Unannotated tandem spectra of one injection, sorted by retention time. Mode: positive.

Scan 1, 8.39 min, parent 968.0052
dominant [50-100%]: 968.0048
minor [4-15%]: 919.3060
trace [0-4%]: 919.6391 / 598.4006 / 175.1350 / 99.0803 / 117.0906 / 467.3014 / 554.8681 / 438.7897 / 918.9709 / 920.3090 / 919.9767 / 938.9873 / 569.3790 / 233.1779 / 714.4854 / 157.1237

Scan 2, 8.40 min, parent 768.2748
dominant [50-100%]: 768.2740
trace [0-4%]: 764.7684 / 765.0218 / 765.5213 / 765.2728 / 438.2878 / 380.2476 / 409.2695 / 117.0924 / 175.1340 / 766.0250 / 157.1214 / 447.2885 / 583.3894 / 467.3062 / 388.2449 / 244.1647 / 765.7755

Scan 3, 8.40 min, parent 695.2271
dominant [50-100%]: 695.2274
trace [0-4%]: 525.3525 / 467.3096 / 691.9725 / 554.3743 / 409.2684 / 691.7239 / 438.2897 / 496.3361 / 692.2231 / 473.9791 / 612.9120 / 117.0920 / 583.3929 / 380.2466 / 525.8538 / 612.4163 / 447.2916

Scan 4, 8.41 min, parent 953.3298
dominant [50-100%]: 953.3281
trace [0-4%]: 117.0920 / 525.3527 / 157.1233 / 99.0820 / 175.1319 / 583.8940 / 899.9546 / 634.4271 / 547.3634 / 467.3076 / 496.3324 / 949.3315 / 554.3755 / 460.3009 / 380.2462 / 576.3807 / 605.4065

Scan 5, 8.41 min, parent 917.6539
dominant [50-100%]: 914.9642 / 914.6334 / 914.2999 / 496.3316 / 438.2879 / 612.4139 / 915.3041 / 554.3730 / 467.3117 / 583.3934 / 525.3500
major [15-50%]: 915.6359 / 525.8558 / 409.2697 / 699.4751 / 853.5890 / 612.9142 / 554.8745

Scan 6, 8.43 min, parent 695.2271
dominant [50-100%]: 695.2271
trace [0-4%]: 409.2675 / 525.3483 / 612.4131 / 496.3304 / 554.3731 / 691.9725 / 175.1317 / 583.3896 / 691.7211 / 583.8940 / 438.2923 / 117.0907 / 438.7904 / 554.8777 / 670.4536 / 692.2205 / 467.3096

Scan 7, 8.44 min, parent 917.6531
dominant [50-100%]: 914.6321 / 914.9692 / 914.2996 / 554.3716 / 467.3083 / 496.3314 / 915.3033 / 583.3927 / 525.3486 / 612.4135 / 496.8314
major [15-50%]: 438.2871 / 641.4363 / 409.2644 / 911.6323 / 670.4564 / 117.0915 / 915.6282

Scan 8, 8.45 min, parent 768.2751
dominant [50-100%]: 768.2750
trace [0-4%]: 765.0219 / 765.2686 / 764.7664 / 117.0911 / 765.5178 / 175.1350 / 554.3749 / 555.3661 / 496.3305 / 525.3434 / 765.7684 / 525.8511 / 438.2866 / 583.8921 / 455.2997 / 670.4473 / 497.3220

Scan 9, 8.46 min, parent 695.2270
dominant [50-100%]: 695.2273
trace [0-4%]: 691.9738 / 496.3308 / 554.3757 / 583.3933 / 467.3091 / 409.2733 / 679.4579 / 525.3496 / 554.8765 / 525.8513 / 438.2919 / 641.4339 / 612.4113 / 692.2235 / 117.0912 / 175.1329 / 496.8319

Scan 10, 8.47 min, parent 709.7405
dominant [50-100%]: 709.7369
major [15-50%]: 706.4819 / 706.2333 / 706.7350
minor [4-15%]: 706.9855 / 117.0906 / 695.2222 / 707.2349 / 496.3266 / 695.4792 / 695.7281 / 694.9781 / 525.3520 / 137.1066 / 583.3893 / 447.2960 / 409.2695 / 467.3099

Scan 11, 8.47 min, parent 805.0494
dominant [50-100%]: 805.0491
minor [4-15%]: 801.2915 / 801.5431 / 801.7971 / 803.2240 / 802.0457 / 790.5377 / 117.0900 / 802.3034 / 790.2873
trace [0-4%]: 768.5198 / 768.2753 / 802.8877 / 99.0813 / 175.1322 / 453.2957 / 802.5491 / 525.3516

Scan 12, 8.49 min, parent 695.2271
dominant [50-100%]: 695.2278
trace [0-4%]: 554.3725 / 583.3941 / 438.2896 / 525.3526 / 691.7224 / 496.3305 / 612.4185 / 467.3084 / 409.2693 / 554.8746 / 692.2239 / 175.1343 / 641.4319 / 117.0913 / 583.8945 / 380.2503 / 525.8554

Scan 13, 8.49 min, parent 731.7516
dominant [50-100%]: 731.7513
trace [0-4%]: 728.5001 / 728.2490 / 728.7441 / 554.3718 / 496.3337 / 438.2924 / 380.2497 / 409.2708 / 583.3914 / 467.3101 / 605.4061 / 175.1337 / 641.4377 / 554.8728 / 612.4217 / 695.2213 / 431.2775

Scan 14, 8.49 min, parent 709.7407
dominant [50-100%]: 709.7380
major [15-50%]: 706.4825 / 706.7365 / 706.2325
minor [4-15%]: 695.2281 / 117.0919 / 186.1236 / 706.9903 / 496.3312 / 695.4801 / 707.2401 / 175.1339 / 438.2855 / 612.4138 / 380.2457 / 409.2653 / 447.2948 / 695.7225

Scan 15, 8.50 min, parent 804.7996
dominant [50-100%]: 804.7979
major [15-50%]: 801.5461 / 801.7947 / 801.2984
minor [4-15%]: 802.2925 / 802.0475 / 801.0449 / 768.5278 / 803.2225 / 802.8864 / 768.2774 / 175.1347 / 117.0933 / 757.7703
trace [0-4%]: 757.5194 / 790.2812 / 446.2880 / 475.3089

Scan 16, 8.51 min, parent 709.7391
dominant [50-100%]: 709.7393
major [15-50%]: 706.7349
minor [4-15%]: 706.2329 / 706.4874 / 695.2310 / 695.4789 / 117.0927 / 706.9854 / 525.3479 / 496.3325 / 694.9815 / 380.2440 / 467.3086 / 409.2697 / 707.2427 / 175.1317
trace [0-4%]: 438.2881 / 612.4160

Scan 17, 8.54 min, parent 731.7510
dominant [50-100%]: 731.7510
trace [0-4%]: 728.4956 / 728.7496 / 554.3707 / 728.2411 / 117.0924 / 728.9948 / 409.2686 / 489.3222 / 467.3094 / 380.2460 / 496.3332 / 518.3409 / 186.1246 / 612.4067 / 453.2944 / 583.3991 / 482.3153

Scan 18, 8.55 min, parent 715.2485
dominant [50-100%]: 713.7372 / 695.4791 / 409.2655 / 380.2451 / 415.9409 / 449.9641 / 612.4129 / 554.3738 / 117.0894 / 467.3114
major [15-50%]: 695.2264 / 469.3063 / 438.2930 / 547.3660 / 454.9691 / 525.3544 / 431.2810 / 373.2396

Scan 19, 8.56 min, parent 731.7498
dominant [50-100%]: 731.7498
minor [4-15%]: 728.4977
trace [0-4%]: 728.2446 / 728.7433 / 482.3149 / 728.9993 / 583.3947 / 554.3695 / 380.2466 / 117.0900 / 157.1219 / 438.2888 / 489.3240 / 525.3499 / 467.3067 / 435.2806 / 605.4091 / 598.3959

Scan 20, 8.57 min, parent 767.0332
dominant [50-100%]: 764.7708 / 765.0208 / 765.2747
major [15-50%]: 764.5226 / 765.5256 / 641.4346 / 117.0912 / 157.1237 / 409.2689 / 554.3674 / 438.2891 / 496.3274 / 641.9395 / 764.2645
minor [4-15%]: 731.7465 / 525.3467 / 467.3089 / 380.2417

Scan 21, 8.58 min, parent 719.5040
dominant [50-100%]: 717.2388 / 717.4880 / 717.7392 / 716.9885
major [15-50%]: 525.3530 / 717.9948 / 496.3304 / 554.3695 / 438.2836 / 175.1328 / 576.3848 / 641.4357 / 670.4522 / 186.1238 / 554.8751 / 117.0899 / 402.2610 / 447.2884

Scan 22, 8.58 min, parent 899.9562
dominant [50-100%]: 899.9557
minor [4-15%]: 175.1341 / 554.3749 / 117.0903 / 896.6052 / 896.3646 / 641.9286 / 525.3548
trace [0-4%]: 853.5941 / 99.0825 / 612.4213 / 737.5032 / 467.3076 / 438.2944 / 795.5347 / 641.4414 / 896.3100 / 881.2791

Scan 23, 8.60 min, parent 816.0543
dominant [50-100%]: 816.0541
minor [4-15%]: 812.7990 / 812.5563 / 812.3021 / 801.5508
trace [0-4%]: 795.5444 / 175.1337 / 779.5355 / 117.0912 / 768.7742 / 157.1220 / 794.0510 / 813.2968 / 779.2809 / 813.0447 / 99.0804 / 525.3549 / 768.2698

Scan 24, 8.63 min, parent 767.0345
dominant [50-100%]: 765.0163 / 764.7684 / 764.5212 / 765.2700 / 765.5236
major [15-50%]: 186.1247 / 438.2917 / 583.3936 / 99.0803 / 409.2673 / 612.4147 / 117.0912 / 496.3322 / 721.2449 / 731.7536
minor [4-15%]: 513.3386 / 554.3717 / 380.2462

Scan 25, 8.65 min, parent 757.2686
dominant [50-100%]: 757.2679
minor [4-15%]: 754.0129 / 754.2609 / 753.7592 / 754.5135
trace [0-4%]: 496.3301 / 175.1338 / 438.2881 / 117.0916 / 742.7538 / 409.2649 / 720.9953 / 583.3917 / 186.1250 / 525.8511 / 504.3257 / 554.3690 / 273.1856

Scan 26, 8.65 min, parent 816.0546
dominant [50-100%]: 816.0562
minor [4-15%]: 812.5465
trace [0-4%]: 768.2728 / 779.7785 / 768.5200 / 768.7847 / 813.0462 / 812.8063 / 812.2962 / 554.3716 / 115.0764 / 813.5480 / 175.1324 / 233.1763 / 779.0353 / 813.2943 / 612.4099 / 409.2685

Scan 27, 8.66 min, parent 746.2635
dominant [50-100%]: 746.2608
major [15-50%]: 743.0081 / 743.2584 / 742.7554 / 743.5073 / 732.0014
minor [4-15%]: 731.7457 / 744.0053 / 743.7542 / 137.1070 / 742.5025 / 186.1249 / 175.1334 / 731.5076 / 117.0910 / 233.1748 / 206.1433 / 583.8953

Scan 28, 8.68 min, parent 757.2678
dominant [50-100%]: 757.2684
minor [4-15%]: 753.7619 / 754.0155 / 754.2665
trace [0-4%]: 754.5127 / 612.4113 / 117.0919 / 743.0056 / 554.3752 / 438.2859 / 720.4948 / 754.7689 / 720.7458 / 402.2571 / 753.5099 / 467.3081 / 388.2467 / 389.2499

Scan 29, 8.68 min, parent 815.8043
dominant [50-100%]: 815.8052
minor [4-15%]: 812.7995 / 812.3015 / 812.5582 / 813.0452
trace [0-4%]: 813.3038 / 813.5491 / 233.1736 / 175.1323 / 812.0558 / 157.1243 / 612.4123 / 768.2738 / 389.2496 / 768.5228 / 795.5319 / 496.3303 / 793.5413

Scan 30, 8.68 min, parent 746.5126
dominant [50-100%]: 746.5112
major [15-50%]: 743.0078 / 743.2581 / 743.5072 / 731.7497
minor [4-15%]: 742.7562 / 732.2501 / 117.0915 / 175.1324 / 743.7520 / 731.4981 / 732.0026 / 554.3790 / 137.1058 / 233.1734 / 525.3528 / 108.0877 / 732.4993

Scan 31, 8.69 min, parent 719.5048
dominant [50-100%]: 717.2363 / 717.4901 / 717.7384 / 716.9855
major [15-50%]: 496.3297 / 717.9866 / 438.2915 / 467.3075 / 409.2717 / 583.3917 / 554.8788 / 373.2389 / 583.8947 / 605.4103 / 670.4567 / 554.3655 / 670.9494 / 460.2993

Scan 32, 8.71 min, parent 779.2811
dominant [50-100%]: 779.2815
minor [4-15%]: 776.0311
trace [0-4%]: 757.5188 / 776.2736 / 775.7810 / 438.2896 / 467.3080 / 157.1235 / 431.2785 / 583.3871 / 775.5289 / 186.1256 / 757.2675 / 757.0107 / 438.7924 / 496.3336 / 583.8928 / 117.0910

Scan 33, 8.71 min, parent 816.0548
dominant [50-100%]: 816.0557
minor [4-15%]: 812.5527 / 812.7988 / 779.5292
trace [0-4%]: 812.2995 / 525.3433 / 768.5237 / 157.1251 / 554.8750 / 583.3901 / 813.3088 / 813.0450 / 768.7831 / 801.2952 / 186.1247 / 446.2833 / 779.0291 / 612.4135

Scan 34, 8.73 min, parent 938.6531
dominant [50-100%]: 938.6524
minor [4-15%]: 919.3081 / 919.6407 / 918.9730 / 934.6516
trace [0-4%]: 935.3254 / 496.3308 / 525.3538 / 467.3080 / 919.9713 / 438.2895 / 117.0908 / 934.9861 / 670.4637 / 612.4148 / 583.3909 / 935.6541 / 554.3735

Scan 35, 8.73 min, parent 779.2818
dominant [50-100%]: 779.2806
minor [4-15%]: 776.0289 / 775.7775
trace [0-4%]: 117.0908 / 525.3483 / 186.1257 / 467.3128 / 447.2954 / 757.5246 / 431.2770 / 525.8519 / 776.2698 / 496.3353 / 757.0209 / 175.1345 / 409.2675 / 737.5022 / 583.8934

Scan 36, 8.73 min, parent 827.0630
dominant [50-100%]: 827.0610
minor [4-15%]: 823.5596 / 823.3192 / 496.3340
trace [0-4%]: 157.1209 / 117.0917 / 823.8106 / 554.3676 / 525.8473 / 737.4930 / 824.0680 / 804.8000 / 175.1358 / 554.8729 / 757.5325 / 115.0752 / 605.4061 / 505.3279

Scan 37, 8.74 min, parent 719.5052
dominant [50-100%]: 717.4907 / 717.2413
major [15-50%]: 716.9907 / 717.7419 / 717.9913 / 496.3283 / 554.3708 / 467.3090 / 438.2892 / 525.3529 / 583.3914 / 409.7653 / 380.2477 / 117.0913 / 402.2645 / 612.4106 / 496.8319 / 641.4344

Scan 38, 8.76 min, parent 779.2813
dominant [50-100%]: 779.2797
minor [4-15%]: 775.7703
trace [0-4%]: 776.2823 / 776.0296 / 757.5209 / 496.3337 / 525.3536 / 526.8517 / 467.3118 / 775.5266 / 554.3735 / 757.2660 / 555.3692 / 728.5007 / 548.3566 / 547.3575 / 757.0206 / 612.4047

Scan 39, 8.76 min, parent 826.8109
dominant [50-100%]: 826.8105
minor [4-15%]: 823.5632 / 823.3030 / 823.8093 / 823.0614 / 117.0911 / 824.0672 / 794.0391
trace [0-4%]: 670.4571 / 554.3733 / 583.3923 / 768.2709 / 804.7944 / 782.7863 / 115.0759 / 525.8469 / 496.3313 / 758.0222

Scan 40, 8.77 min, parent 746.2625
dominant [50-100%]: 746.2607
major [15-50%]: 743.0091 / 743.2599 / 742.7584
minor [4-15%]: 743.5072 / 732.0014 / 731.5029 / 743.7609 / 709.3838 / 731.7458 / 186.1235 / 732.2505 / 175.1342 / 99.0823
trace [0-4%]: 409.2661 / 438.2932 / 742.5087 / 496.3259

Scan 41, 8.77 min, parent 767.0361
dominant [50-100%]: 765.0190 / 764.7703 / 764.5211
major [15-50%]: 765.2706 / 765.5214 / 525.3554 / 496.3310 / 467.3087 / 409.2697 / 526.3553 / 612.4134 / 584.3873 / 583.3920 / 455.3028 / 720.4911 / 554.3713 / 438.2906 / 380.2456

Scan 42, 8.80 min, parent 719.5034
dominant [50-100%]: 717.4895 / 717.2408 / 717.7354
major [15-50%]: 716.9895 / 554.3708 / 525.3494 / 431.2790 / 460.3034 / 438.2856 / 583.3940 / 717.9976 / 415.9402 / 670.9492 / 175.1328 / 409.2674 / 547.3598 / 576.8929 / 489.3206

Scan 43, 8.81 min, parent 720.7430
dominant [50-100%]: 720.7429
trace [0-4%]: 717.4902 / 717.7390 / 717.2368 / 663.4515 / 117.0920 / 489.3192 / 431.2857 / 717.9875 / 467.3073 / 496.3315 / 576.3870 / 583.3948 / 175.1315 / 460.3012 / 547.3693 / 692.4616 / 409.2671

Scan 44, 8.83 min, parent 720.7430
dominant [50-100%]: 720.7430
trace [0-4%]: 717.7407 / 717.2398 / 717.4974 / 409.2642 / 717.9893 / 380.2465 / 525.3524 / 402.2586 / 489.3235 / 438.2888 / 467.3096 / 576.3831 / 612.4137 / 583.3984 / 117.0926 / 641.4310 / 409.7725

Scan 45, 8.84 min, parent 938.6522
dominant [50-100%]: 938.6524
minor [4-15%]: 919.3037
trace [0-4%]: 919.6403 / 918.9731 / 525.3517 / 554.3745 / 467.3078 / 934.9828 / 919.9713 / 583.3906 / 496.3338 / 934.6498 / 525.8503 / 670.4588 / 175.1331 / 641.4371 / 612.4116 / 438.2844

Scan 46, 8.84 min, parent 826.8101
dominant [50-100%]: 826.8103
minor [4-15%]: 823.5573 / 157.1226
trace [0-4%]: 805.0434 / 823.3110 / 823.2467 / 804.7985 / 115.0764 / 823.8124 / 805.3019 / 117.0903 / 793.7983 / 822.8977 / 554.3694 / 783.2853 / 429.2811 / 436.9391 / 438.7826

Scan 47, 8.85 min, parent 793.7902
dominant [50-100%]: 793.7886
major [15-50%]: 790.5383 / 790.7866 / 790.2845 / 791.0411 / 790.0310
minor [4-15%]: 779.5272 / 779.2796 / 779.0249 / 791.2885 / 779.7833 / 791.5363 / 757.2663 / 757.5223 / 117.0915 / 438.2862
trace [0-4%]: 757.7646 / 583.8981

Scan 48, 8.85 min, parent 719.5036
dominant [50-100%]: 717.2390 / 717.4908
major [15-50%]: 717.7385 / 716.9944 / 717.9891 / 525.3507 / 409.2673 / 380.2458 / 438.2870 / 117.0911 / 518.3456 / 612.4142 / 576.8929 / 496.3249 / 81.0320 / 554.3715 / 605.4055 / 416.2733

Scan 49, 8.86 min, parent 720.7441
dominant [50-100%]: 720.7449
trace [0-4%]: 717.4907 / 717.2391 / 717.7435 / 467.3116 / 431.2856 / 717.9965 / 525.3532 / 583.3962 / 460.3022 / 175.1329 / 496.3302 / 554.3736 / 409.2663 / 380.2452 / 435.2847 / 489.3227 / 605.4126

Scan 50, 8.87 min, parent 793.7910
dominant [50-100%]: 793.7899
major [15-50%]: 790.2900 / 790.7861 / 790.5356 / 791.0353
minor [4-15%]: 790.0388 / 779.5340 / 791.2888 / 779.2781 / 779.7831 / 779.0303 / 117.0897 / 99.0814 / 757.5195 / 757.2674 / 157.1225 / 233.1759
trace [0-4%]: 780.0306

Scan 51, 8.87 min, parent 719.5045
dominant [50-100%]: 717.2392 / 717.4910 / 716.9913 / 717.7423
major [15-50%]: 717.9910 / 489.3243 / 467.3126 / 438.2900 / 554.3729 / 409.2668 / 583.3929 / 554.8721 / 518.3433 / 612.4141 / 496.3286 / 525.3524 / 431.2814 / 641.9348

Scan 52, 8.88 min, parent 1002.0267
dominant [50-100%]: 1002.0271
minor [4-15%]: 953.3259 / 117.0922
trace [0-4%]: 919.2960 / 953.6486 / 175.1374 / 918.9622 / 562.3664 / 998.3451 / 99.0804 / 953.0062 / 998.0379 / 215.1447 / 649.4255 / 679.4496 / 591.3850 / 919.9916 / 627.9135

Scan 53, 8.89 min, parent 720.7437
dominant [50-100%]: 720.7438
trace [0-4%]: 717.7415 / 717.4865 / 717.2439 / 634.4286 / 496.3317 / 717.9890 / 525.3499 / 583.8989 / 467.3077 / 583.3910 / 409.2691 / 554.3713 / 489.3222 / 380.2451 / 438.2925 / 576.3821 / 547.3636

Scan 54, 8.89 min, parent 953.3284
dominant [50-100%]: 953.3281
trace [0-4%]: 525.3532 / 554.3715 / 99.0818 / 117.0918 / 547.3653 / 496.3294 / 460.3031 / 518.3446 / 157.1230 / 409.2653 / 467.3092 / 612.4136 / 911.6290 / 233.1740 / 489.3218 / 496.8318 / 949.3239

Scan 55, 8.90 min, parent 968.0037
dominant [50-100%]: 968.0049
minor [4-15%]: 938.6532 / 938.9923 / 919.6336 / 918.9776 / 938.3177 / 117.0909 / 496.3335 / 919.3115
trace [0-4%]: 939.3238 / 525.3521 / 467.3078 / 380.2425 / 157.1228 / 547.3635 / 576.3805 / 431.2834 / 612.9197

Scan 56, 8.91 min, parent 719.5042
dominant [50-100%]: 717.2397 / 717.4905 / 716.9917
major [15-50%]: 717.7405 / 717.9989 / 525.3524 / 438.2906 / 496.3323 / 583.3954 / 641.9444 / 554.3730 / 460.3049 / 438.7919 / 175.1324 / 518.3459 / 467.3080
minor [4-15%]: 409.2685 / 612.4188

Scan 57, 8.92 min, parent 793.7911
dominant [50-100%]: 793.7894
major [15-50%]: 790.5388 / 790.2891 / 790.7871
minor [4-15%]: 791.0389 / 779.2834 / 790.0338 / 779.0323 / 757.2615 / 779.5300 / 791.2880 / 757.7649 / 757.5083 / 779.7805
trace [0-4%]: 175.1343 / 757.0123 / 467.3141 / 496.3325

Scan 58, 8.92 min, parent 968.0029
dominant [50-100%]: 968.0024
minor [4-15%]: 938.9852 / 938.3266 / 919.3117 / 938.6493 / 489.3267 / 918.9751
trace [0-4%]: 939.3111 / 117.0917 / 496.3325 / 598.3988 / 467.3124 / 157.1218 / 547.3616 / 919.6519 / 952.9972 / 634.4375 / 482.3197

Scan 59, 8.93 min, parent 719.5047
dominant [50-100%]: 717.2414 / 717.4880 / 716.9891
major [15-50%]: 717.7385 / 717.9909 / 467.3080 / 605.4044 / 525.3571 / 641.4343 / 518.3419 / 409.2669 / 175.1321 / 583.3904 / 496.8380 / 489.3197 / 435.2893 / 438.2896 / 554.8728

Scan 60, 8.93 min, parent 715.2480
dominant [50-100%]: 409.2691 / 380.2462 / 415.9396 / 438.2874 / 713.7328 / 467.3058 / 469.3138 / 496.3265 / 525.3538 / 460.3000 / 233.1738 / 117.0918 / 489.3275 / 411.2648 / 402.2642 / 431.2814 / 473.9832 / 576.3848

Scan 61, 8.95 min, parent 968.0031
dominant [50-100%]: 968.0030
minor [4-15%]: 938.3218 / 938.6475 / 919.2948 / 157.1252 / 938.9994 / 117.0917
trace [0-4%]: 489.3203 / 919.6362 / 99.0789 / 175.1310 / 919.9714 / 438.2856 / 612.4111 / 583.3905 / 402.2595 / 663.9437 / 670.9585

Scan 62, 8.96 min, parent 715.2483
dominant [50-100%]: 431.2803 / 409.2663 / 713.7319 / 449.9648 / 489.3225 / 380.2459 / 525.3500 / 694.9723 / 473.9824 / 402.2628 / 391.9205 / 547.3616 / 583.3969 / 467.3088 / 576.3843 / 431.7817 / 435.2868 / 605.4039

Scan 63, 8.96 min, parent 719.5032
dominant [50-100%]: 717.2394 / 717.4873 / 717.7446 / 716.9911
major [15-50%]: 717.9901 / 467.3068 / 438.2859 / 583.3934 / 525.3530 / 612.4133 / 409.2662 / 496.3280 / 380.2448 / 460.3015 / 435.2882 / 431.2849 / 554.3741 / 518.3414

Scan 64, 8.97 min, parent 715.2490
dominant [50-100%]: 409.2656 / 449.9627 / 473.9780 / 431.2808 / 713.7357 / 713.4795 / 438.2886 / 554.3735 / 460.3021 / 402.2613 / 467.3147 / 489.3232 / 488.6555 / 447.2944 / 695.2313 / 373.2384 / 415.9396 / 435.2903

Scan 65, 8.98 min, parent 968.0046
dominant [50-100%]: 968.0043
minor [4-15%]: 919.3065 / 938.6512 / 919.6431 / 939.3260 / 938.9926
trace [0-4%]: 918.9590 / 117.0921 / 547.3597 / 641.4343 / 554.3733 / 115.0764 / 576.3939 / 964.0068 / 663.9634 / 919.9724 / 460.3002 / 938.2987

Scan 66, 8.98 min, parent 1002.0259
dominant [50-100%]: 1002.0282
minor [4-15%]: 938.6645 / 953.3254 / 953.6602
trace [0-4%]: 460.3027 / 233.1757 / 948.6432 / 998.0192 / 679.4622 / 115.0772 / 982.6896 / 954.3414 / 525.8551 / 117.0914 / 591.4048 / 939.3090 / 175.1331 / 707.4758

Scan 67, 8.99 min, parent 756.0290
dominant [50-100%]: 753.7648 / 754.0162 / 754.2622 / 753.5125
major [15-50%]: 754.5167 / 720.9998 / 720.7446 / 525.3524
minor [4-15%]: 467.3104 / 117.0913 / 496.3298 / 583.3906 / 233.1730 / 743.0076 / 721.2434 / 720.4943 / 157.1213 / 380.2455

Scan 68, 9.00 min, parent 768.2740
dominant [50-100%]: 768.2742
trace [0-4%]: 765.0195 / 765.2700 / 764.7684 / 765.5215 / 757.2699 / 757.5189 / 467.3113 / 554.3756 / 409.2692 / 754.0282 / 612.4197 / 496.3336 / 117.0898 / 526.3433 / 757.0205 / 438.2876 / 583.3973

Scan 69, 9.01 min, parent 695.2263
dominant [50-100%]: 695.2269
trace [0-4%]: 691.9708 / 692.2249 / 583.3895 / 380.2483 / 612.4141 / 692.4758 / 525.3553 / 554.8706 / 467.3123 / 583.8983 / 693.4676 / 233.1748 / 641.4378 / 691.7235 / 186.1249 / 117.0927 / 438.2860

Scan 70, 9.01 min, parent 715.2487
dominant [50-100%]: 409.2684 / 117.0913 / 713.4819 / 431.2817 / 467.3102 / 435.2867 / 402.2613 / 713.7358 / 411.2680 / 449.9623 / 438.2876 / 380.2457 / 391.9217 / 496.3316 / 469.3087 / 373.2371
major [15-50%]: 518.3441 / 473.9777

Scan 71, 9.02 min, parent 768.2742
dominant [50-100%]: 768.2740
trace [0-4%]: 765.2659 / 765.0210 / 764.7717 / 765.5167 / 117.0912 / 765.7731 / 764.5151 / 757.5180 / 641.4348 / 438.2892 / 409.2637 / 554.3755 / 467.3098 / 720.7505 / 496.3280 / 583.9003 / 766.0131

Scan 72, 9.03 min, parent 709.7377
dominant [50-100%]: 709.7369
minor [4-15%]: 706.4848 / 706.2347 / 706.7342
trace [0-4%]: 695.2260 / 706.9864 / 695.4761 / 496.3307 / 409.2669 / 438.2883 / 694.9721 / 467.3083 / 554.3743 / 612.4127 / 186.1245 / 447.2906 / 525.3542 / 117.0910

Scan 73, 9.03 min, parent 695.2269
dominant [50-100%]: 695.2274
trace [0-4%]: 691.7243 / 691.9739 / 692.2247 / 409.2684 / 467.3075 / 641.4325 / 525.8574 / 583.3931 / 554.3749 / 467.8144 / 438.2868 / 525.3549 / 496.3319 / 612.4191 / 186.1258 / 447.2950 / 612.9156

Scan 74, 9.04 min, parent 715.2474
dominant [50-100%]: 713.7371 / 431.2808 / 409.2686 / 117.0908 / 402.2593 / 467.3102 / 713.4880 / 438.2874 / 435.2891 / 449.9639 / 695.2274 / 469.3094 / 447.2934 / 525.3494 / 496.3263 / 175.1323 / 488.9903 / 373.2384

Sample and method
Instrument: impact HD
Preparation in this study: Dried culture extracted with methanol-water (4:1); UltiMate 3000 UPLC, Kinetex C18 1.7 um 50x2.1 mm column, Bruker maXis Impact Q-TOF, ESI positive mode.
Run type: pooled QC
Title: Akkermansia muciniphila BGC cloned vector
